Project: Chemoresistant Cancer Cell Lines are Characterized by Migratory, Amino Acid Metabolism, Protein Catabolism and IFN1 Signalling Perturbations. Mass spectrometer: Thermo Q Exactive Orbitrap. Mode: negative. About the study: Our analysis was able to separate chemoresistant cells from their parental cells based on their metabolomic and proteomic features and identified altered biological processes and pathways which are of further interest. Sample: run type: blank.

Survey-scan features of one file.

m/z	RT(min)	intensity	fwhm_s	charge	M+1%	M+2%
212.824	9.62	1.2e5	8	-	-	-
205.812	9.63	5.3e5	494	-	-	-
203.814	9.63	4.4e5	282	-	-	-
96.939	9.63	1.5e5	11	-	-	-
207.863	9.63	1.5e5	6	-	-	-
559.565	9.63	1.3e5	18	-	-	-
204.830	9.65	1.8e5	8	-	-	-
294.819	9.65	1.6e5	5	-	-	-
247.783	9.66	1.4e5	7	-	-	-
119.943	9.66	1.1e5	25	-	-	-
213.838	9.66	1.1e5	7	-	-	-
159.030	9.69	1.1e5	13	-	-	-
197.869	9.69	1.1e5	6	-	-	-
87.009	9.71	1.4e5	16	-	-	-
205.795	9.75	3.3e5	11	-	-	-
203.797	9.75	2.5e5	13	-	-	-
118.051	9.75	1.1e5	15	-	-	-
236.874	9.75	1.1e5	15	-	-	-
205.858	9.77	2.3e5	8	-	-	-
250.817	9.77	1.6e5	8	-	-	-
123.897	9.77	1.6e5	7	-	-	-
188.829	9.77	1.5e5	31	-	-	-
176.860	9.77	1.4e5	72	-	-	-
161.045	9.77	1.2e5	26	-	-	-
215.835	9.77	1.2e5	6	-	-	-
205.848	9.78	4.9e5	16	-	-	-
392.697	9.78	1.4e5	20	-	-	-
188.870	9.78	1.3e5	10	-	-	-
294.799	9.80	3.5e5	6	-	-	-
299.763	9.80	3.3e5	5	-	-	-
296.797	9.80	2.3e5	11	-	-	-
292.010	9.80	1.6e5	22	-	-	-
212.845	9.80	1.6e5	51	-	-	-
203.859	9.80	1.4e5	5	-	-	-
559.564	9.80	1.4e5	4	-	-	-
186.831	9.82	1.5e5	25	-	-	-
245.986	9.82	1.3e5	45	-	-	-
225.172	9.83	1.2e5	6	-	-	-
205.867	9.85	5.7e5	5	-	-	-
567.556	9.85	1.9e5	24	-	-	-
532.451	9.86	1.4e5	18	-	-	-
159.066	9.88	1.4e5	5	-	-	-
124.905	9.89	1.2e5	16	-	-	-
587.201	9.91	1.5e5	18	-	-	-
228.931	9.91	1.3e5	31	-	-	-
171.103	9.91	1.3e5	23	-	-	-
203.868	9.92	4.5e5	13	-	-	-
205.806	9.92	2.5e5	13	-	-	-
294.820	9.92	2.3e5	4	-	-	-
203.808	9.92	2.0e5	6	-	-	-
207.863	9.92	1.9e5	9	-	-	-
186.871	9.92	1.7e5	52	-	-	-
298.190	9.92	1.2e5	14	-	-	-
180.918	9.95	1.1e5	9	-	-	-
226.799	9.98	1.1e5	6	-	-	-
473.632	10.00	1.6e5	5	-	-	-
177.092	10.01	1.4e5	10	-	-	-
118.051	10.01	1.3e5	22	-	-	-
180.864	10.01	1.3e5	55	-	-	-
483.594	10.01	1.1e5	8	-	-	-
205.816	10.03	4.1e5	26	-	-	-
178.858	10.03	1.1e5	18	-	-	-
205.795	10.04	2.2e5	7	-	-	-
126.056	10.04	1.3e5	62	-	-	-
159.066	10.04	1.2e5	12	-	-	-
205.848	10.06	3.9e5	12	-	-	-
292.801	10.06	2.2e5	12	-	-	-
475.630	10.06	1.9e5	30	-	-	-
232.851	10.06	1.5e5	36	-	-	-
597.386	10.06	1.4e5	13	-	-	-
196.875	10.06	1.4e5	7	-	-	-
235.170	10.06	1.4e5	6	-	-	-
284.830	10.07	2.0e5	20	-	-	-
329.269	10.07	1.9e5	37	-	-	-
228.931	10.07	1.6e5	7	-	-	-
282.832	10.07	1.3e5	23	-	-	-
204.830	10.07	1.3e5	9	-	-	-
453.336	10.09	1.4e5	5	-	-	-
245.986	10.10	1.4e5	8	-	-	-
203.868	10.12	4.2e5	8	-	-	-
205.866	10.12	3.9e5	8	-	-	-
281.249	10.12	1.7e5	35	-	-	-
219.864	10.12	1.4e5	13	-	-	-
381.202	10.12	1.3e5	6	-	-	-
87.009	10.12	1.1e5	24	-	-	-
205.806	10.13	3.2e5	35	-	-	-
203.808	10.13	2.3e5	16	-	-	-
315.732	10.13	1.7e5	35	-	-	-
299.796	10.13	1.4e5	27	-	-	-
303.792	10.13	1.3e5	17	-	-	-
312.011	10.13	1.1e5	11	-	-	-
250.817	10.15	1.7e5	28	-	-	-
247.783	10.15	1.3e5	13	-	-	-
180.918	10.15	1.2e5	22	-	-	-
173.045	10.15	1.2e5	27	-	-	-
121.931	10.16	1.4e5	46	-	-	-
265.147	10.16	1.4e5	39	-	-	-
171.139	10.18	1.5e5	61	-	-	-
292.011	10.18	1.4e5	27	-	-	-
212.845	10.18	1.4e5	5	-	-	-
597.387	10.18	1.1e5	16	-	-	-
340.711	10.20	1.3e5	10	-	-	-
298.189	10.20	1.3e5	5	-	-	-
513.249	10.20	1.2e5	9	-	-	-
483.594	10.21	1.7e5	5	-	-	-
119.035	10.21	1.1e5	10	-	-	-
188.870	10.23	1.6e5	25	-	-	-
188.829	10.23	1.5e5	6	-	-	-
186.831	10.23	1.3e5	26	-	-	-
205.794	10.24	4.2e5	5	-	-	-
203.797	10.24	3.3e5	7	-	-	-
209.837	10.24	1.6e5	11	-	-	-
172.957	10.27	2.3e5	13	-	-	-
294.799	10.29	3.7e5	9	-	-	-
473.632	10.29	1.7e5	5	-	-	-
141.949	10.29	1.6e5	44	-	-	-
453.334	10.29	1.3e5	14	-	-	-
141.915	10.29	1.3e5	37	-	-	-
308.015	10.29	1.2e5	6	-	-	-
121.029	10.30	1.7e5	16	-	-	-
294.810	10.30	1.5e5	8	-	-	-
338.714	10.32	1.9e5	18	-	-	-
294.710	10.32	1.6e5	11	-	-	-
296.798	10.33	2.2e5	15	-	-	-
215.835	10.33	1.7e5	7	-	-	-
225.172	10.33	1.3e5	18	-	-	-
311.735	10.33	1.2e5	8	-	-	-
123.897	10.35	1.6e5	130	-	-	-
329.269	10.36	1.4e5	17	-	-	-
119.951	10.38	1.8e5	22	-	-	-
159.066	10.38	1.4e5	26	-	-	-
284.830	10.38	1.3e5	7	-	-	-
100.040	10.38	1.1e5	8	-	-	-
228.931	10.39	1.5e5	23	-	-	-
430.559	10.39	1.1e5	9	-	-	-
177.092	10.41	1.4e5	39	-	-	-
113.024	10.42	1.6e5	35	-	-	-
161.045	10.42	1.4e5	29	-	-	-
206.950	10.44	1.4e5	7	-	-	-
236.874	10.45	1.8e5	41	-	-	-
263.778	10.45	1.2e5	11	-	-	-
396.659	10.47	1.8e5	13	-	-	-
412.626	10.47	1.5e5	29	-	-	-
128.035	10.48	4.8e5	184	-	-	-
294.720	10.48	1.9e5	7	-	-	-
392.698	10.48	1.4e5	19	-	-	-
188.870	10.48	1.3e5	8	-	-	-
203.796	10.48	1.2e5	8	-	-	-
235.170	10.48	1.1e5	11	-	-	-
189.837	10.48	1.1e5	10	-	-	-
205.867	10.50	3.7e5	27	-	-	-
294.820	10.50	1.1e5	10	-	-	-
237.124	10.53	1.9e5	87	-	-	-
118.051	10.54	1.1e5	27	-	-	-
453.334	10.56	1.5e5	10	-	-	-
312.010	10.57	1.3e5	12	-	-	-
124.905	10.59	1.2e5	24	-	-	-
188.829	10.60	1.6e5	24	-	-	-
212.845	10.60	1.3e5	35	-	-	-
290.028	10.60	1.2e5	10	-	-	-
205.800	10.62	3.0e5	17	-	-	-
203.803	10.62	2.6e5	8	-	-	-
205.858	10.62	2.3e5	6	-	-	-
203.860	10.62	2.0e5	8	-	-	-
299.796	10.62	1.9e5	15	-	-	-
186.831	10.62	1.4e5	7	-	-	-
225.149	10.62	1.3e5	5	-	-	-
204.829	10.62	1.2e5	9	-	-	-
130.092	10.64	1.6e5	10	-	-	-
282.832	10.64	1.4e5	29	-	-	-
207.798	10.64	1.2e5	5	-	-	-
207.867	10.64	1.2e5	6	-	-	-
245.987	10.64	1.1e5	15	-	-	-
204.898	10.65	1.7e5	7	-	-	-
141.915	10.65	1.2e5	18	-	-	-
171.102	10.67	1.3e5	23	-	-	-
219.864	10.71	1.5e5	42	-	-	-
212.789	10.71	1.4e5	6	-	-	-
329.269	10.73	2.0e5	18	-	-	-
187.839	10.73	1.6e5	26	-	-	-
741.501	10.73	1.4e5	16	-	-	-
87.009	10.74	1.5e5	47	-	-	-
203.796	10.74	1.1e5	4	-	-	-
205.864	10.76	2.3e5	12	-	-	-
206.950	10.77	1.5e5	31	-	-	-
121.050	10.77	1.4e5	15	-	-	-
385.722	10.77	1.3e5	22	-	-	-
473.632	10.77	1.3e5	8	-	-	-
130.082	10.77	1.2e5	31	-	-	-
205.796	10.79	3.5e5	7	-	-	-
171.139	10.79	1.4e5	27	-	-	-
103.999	10.80	2.5e5	40	-	-	-
139.917	10.80	2.3e5	73	-	-	-
188.870	10.82	1.2e5	10	-	-	-
205.858	10.83	2.3e5	9	-	-	-
301.793	10.83	1.3e5	17	-	-	-
372.734	10.83	1.3e5	7	-	-	-
159.030	10.83	1.2e5	68	-	-	-
294.799	10.85	3.0e5	14	-	-	-
117.019	10.85	1.5e5	57	-	-	-
119.943	10.85	1.4e5	13	-	-	-
116.068	10.85	1.2e5	8	-	-	-
475.630	10.85	1.2e5	10	-	-	-
209.837	10.86	1.3e5	12	-	-	-
222.804	10.88	1.3e5	11	-	-	-
186.871	10.88	1.2e5	4	-	-	-
513.249	10.88	1.2e5	8	-	-	-
225.149	10.89	1.5e5	28	-	-	-
390.666	10.89	1.4e5	7	-	-	-
114.905	10.89	1.4e5	8	-	-	-
381.203	10.89	1.3e5	17	-	-	-
159.066	10.91	1.3e5	31	-	-	-
205.870	10.92	2.8e5	11	-	-	-
410.628	10.92	1.7e5	9	-	-	-
412.626	10.92	1.4e5	15	-	-	-
160.849	10.92	1.4e5	11	-	-	-
272.018	10.92	1.2e5	10	-	-	-
392.698	10.92	1.1e5	9	-	-	-
143.107	10.94	1.7e5	36	-	-	-
222.898	10.94	1.3e5	10	-	-	-
414.625	10.95	1.5e5	9	-	-	-
121.931	10.95	1.1e5	24	-	-	-
205.805	10.97	2.4e5	12	-	-	-
135.045	10.97	2.4e5	42	-	-	-
203.808	10.97	2.0e5	4	-	-	-
218.858	10.97	1.4e5	14	-	-	-
141.915	10.97	1.2e5	26	-	-	-
207.863	10.97	1.1e5	10	-	-	-
205.866	10.99	4.3e5	5	-	-	-
203.869	10.99	3.3e5	13	-	-	-
294.719	10.99	1.4e5	9	-	-	-
167.057	11.00	3.9e5	249	-	-	-
173.082	11.00	1.5e5	7	-	-	-
236.874	11.00	1.5e5	12	-	-	-
145.044	11.00	1.3e5	5	-	-	-
173.045	11.00	1.1e5	20	-	-	-
220.790	11.00	1.1e5	7	-	-	-
206.046	11.02	3.2e5	34	-	-	-
385.722	11.03	1.4e5	9	-	-	-
161.045	11.03	1.3e5	18	-	-	-
186.871	11.03	1.3e5	8	-	-	-
117.075	11.05	2.3e5	25	-	-	-
176.860	11.05	1.1e5	26	-	-	-
160.849	11.06	1.3e5	5	-	-	-
222.803	11.08	1.3e5	5	-	-	-
124.905	11.08	1.2e5	5	-	-	-
203.860	11.09	1.9e5	14	-	-	-
113.024	11.09	1.2e5	16	-	-	-
318.689	11.09	1.1e5	10	-	-	-
205.858	11.12	2.2e5	5	-	-	-
205.794	11.12	2.0e5	5	-	-	-
587.202	11.12	1.6e5	18	-	-	-
292.010	11.12	1.5e5	29	-	-	-
390.665	11.14	1.2e5	15	-	-	-
154.930	11.14	1.2e5	10	-	-	-
87.009	11.17	1.5e5	33	-	-	-
286.873	11.18	1.5e5	9	-	-	-
247.783	11.20	2.2e5	52	-	-	-
299.796	11.20	1.2e5	10	-	-	-
130.082	11.21	1.1e5	16	-	-	-
340.712	11.23	1.9e5	77	-	-	-
171.102	11.23	1.7e5	46	-	-	-
121.029	11.23	1.5e5	41	-	-	-
226.799	11.23	1.3e5	21	-	-	-
127.076	11.23	1.2e5	11	-	-	-
334.771	11.23	1.1e5	9	-	-	-
203.868	11.24	3.6e5	8	-	-	-
220.790	11.24	1.5e5	12	-	-	-
221.862	11.24	1.4e5	23	-	-	-
374.731	11.24	1.3e5	15	-	-	-
173.045	11.24	1.2e5	33	-	-	-
225.172	11.24	1.1e5	9	-	-	-
187.097	11.26	4.9e5	26	-	-	-
180.864	11.26	1.3e5	7	-	-	-
171.066	11.27	9.5e5	12	-	-	-
205.794	11.27	3.4e5	8	-	-	-
219.864	11.27	1.6e5	17	-	-	-
216.860	11.27	1.4e5	9	-	-	-
245.986	11.27	1.3e5	8	-	-	-
204.829	11.27	1.3e5	8	-	-	-
290.029	11.27	1.1e5	17	-	-	-
180.918	11.29	1.1e5	18	-	-	-
170.997	11.31	2.9e5	168	-	-	-
338.714	11.31	2.6e5	41	-	-	-
301.794	11.31	1.5e5	17	-	-	-
212.862	11.31	1.3e5	27	-	-	-
203.802	11.32	1.5e5	8	-	-	-
143.107	11.32	1.5e5	14	-	-	-
281.248	11.32	1.3e5	10	-	-	-
236.874	11.32	1.3e5	18	-	-	-
307.760	11.34	1.5e5	9	-	-	-
206.827	11.34	1.3e5	15	-	-	-
119.943	11.37	1.3e5	49	-	-	-
168.050	11.38	3.4e5	130	-	-	-
265.147	11.38	1.4e5	6	-	-	-
220.790	11.40	1.9e5	33	-	-	-
175.061	11.40	1.7e5	19	-	-	-
269.745	11.40	1.4e5	12	-	-	-
178.815	11.40	1.3e5	5	-	-	-
286.873	11.40	1.2e5	12	-	-	-
204.898	11.41	2.1e5	30	-	-	-
118.051	11.41	1.9e5	11	-	-	-
314.124	11.41	1.4e5	16	-	-	-
188.829	11.41	1.3e5	36	-	-	-
410.628	11.43	1.6e5	19	-	-	-
89.021	11.43	1.6e5	165	-	-	-
92.067	11.43	1.3e5	173	-	-	-
121.931	11.43	1.2e5	22	-	-	-
585.204	11.43	1.2e5	11	-	-	-
494.591	11.44	2.2e5	12	-	-	-
225.149	11.44	1.3e5	25	-	-	-
114.916	11.46	1.2e5	10	-	-	-
243.814	11.47	1.4e5	16	-	-	-
205.806	11.49	2.6e5	25	-	-	-
205.794	11.49	2.6e5	5	-	-	-
203.808	11.49	2.3e5	25	-	-	-
294.820	11.49	2.3e5	6	-	-	-
203.797	11.49	2.0e5	6	-	-	-
221.862	11.49	1.4e5	6	-	-	-
296.818	11.49	1.2e5	5	-	-	-
392.697	11.49	1.2e5	13	-	-	-
116.913	11.49	1.2e5	9	-	-	-
138.926	11.49	1.2e5	21	-	-	-
222.804	11.50	1.8e5	28	-	-	-
329.269	11.50	1.5e5	24	-	-	-
741.499	11.50	1.4e5	28	-	-	-
294.720	11.50	1.3e5	5	-	-	-
281.249	11.50	1.3e5	9	-	-	-
114.905	11.52	1.8e5	12	-	-	-
141.949	11.52	1.7e5	51	-	-	-
207.863	11.52	1.6e5	5	-	-	-
124.905	11.52	1.3e5	15	-	-	-
187.875	11.52	1.2e5	6	-	-	-
205.866	11.56	5.0e5	12	-	-	-
203.868	11.56	4.5e5	11	-	-	-
288.156	11.56	2.2e5	36	-	-	-
263.778	11.56	1.8e5	13	-	-	-
145.045	11.56	1.5e5	7	-	-	-
114.889	11.56	1.3e5	11	-	-	-
475.630	11.56	1.2e5	8	-	-	-
219.863	11.56	1.1e5	7	-	-	-
259.782	11.58	9.4e5	25	-	-	-
205.800	11.58	2.9e5	7	-	-	-
239.819	11.58	2.4e5	28	-	-	-
414.624	11.58	1.5e5	19	-	-	-
261.780	11.59	6.2e5	28	-	-	-
163.882	11.59	2.8e5	28	-	-	-
453.334	11.59	1.1e5	7	-	-	-
257.785	11.61	7.5e5	26	-	-	-
516.330	11.61	2.1e5	13	-	-	-
250.036	11.62	3.8e5	142	-	-	-
359.678	11.62	1.3e5	7	-	-	-
121.931	11.62	1.1e5	5	-	-	-
205.858	11.64	2.5e5	12	-	-	-
212.862	11.64	1.3e5	8	-	-	-
157.050	11.65	3.2e5	15	-	-	-
186.905	11.65	2.6e5	14	-	-	-
396.658	11.65	1.9e5	35	-	-	-
188.904	11.65	1.5e5	6	-	-	-
212.845	11.65	1.4e5	13	-	-	-
307.761	11.65	1.4e5	13	-	-	-
412.626	11.67	2.0e5	36	-	-	-
565.558	11.70	1.6e5	18	-	-	-
143.107	11.70	1.2e5	21	-	-	-
137.954	11.72	3.6e5	153	-	-	-
204.898	11.72	1.8e5	38	-	-	-
117.019	11.72	1.6e5	98	-	-	-
115.003	11.72	1.4e5	40	-	-	-
310.751	11.72	1.4e5	5	-	-	-
154.930	11.72	1.3e5	10	-	-	-
524.461	11.73	2.0e5	87	-	-	-
187.857	11.73	1.6e5	40	-	-	-
311.736	11.73	1.2e5	10	-	-	-
321.696	11.75	6.5e5	53	-	-	-
323.694	11.75	5.2e5	126	-	-	-
313.733	11.75	2.6e5	25	-	-	-
318.689	11.75	2.1e5	18	-	-	-
131.035	11.75	1.8e5	7	-	-	-
215.836	11.75	1.5e5	6	-	-	-
205.816	11.76	2.6e5	20	-	-	-
241.217	11.76	1.3e5	22	-	-	-
118.901	11.76	1.1e5	14	-	-	-
414.589	11.78	1.4e5	10	-	-	-
214.786	11.78	1.4e5	11	-	-	-
192.879	11.81	2.8e5	87	-	-	-
265.147	11.81	1.2e5	15	-	-	-
587.201	11.82	1.2e5	6	-	-	-
118.933	11.84	3.1e5	117	-	-	-
139.951	11.84	2.4e5	12	-	-	-
223.810	11.84	2.0e5	6	-	-	-
126.056	11.84	2.0e5	26	-	-	-
161.045	11.84	1.6e5	42	-	-	-
158.851	11.84	1.5e5	34	-	-	-
280.795	11.84	1.3e5	6	-	-	-
176.860	11.84	1.2e5	8	-	-	-
516.330	11.84	1.1e5	12	-	-	-
205.806	11.85	2.5e5	13	-	-	-
194.876	11.85	2.4e5	123	-	-	-
203.808	11.85	2.1e5	14	-	-	-
130.092	11.85	1.5e5	16	-	-	-
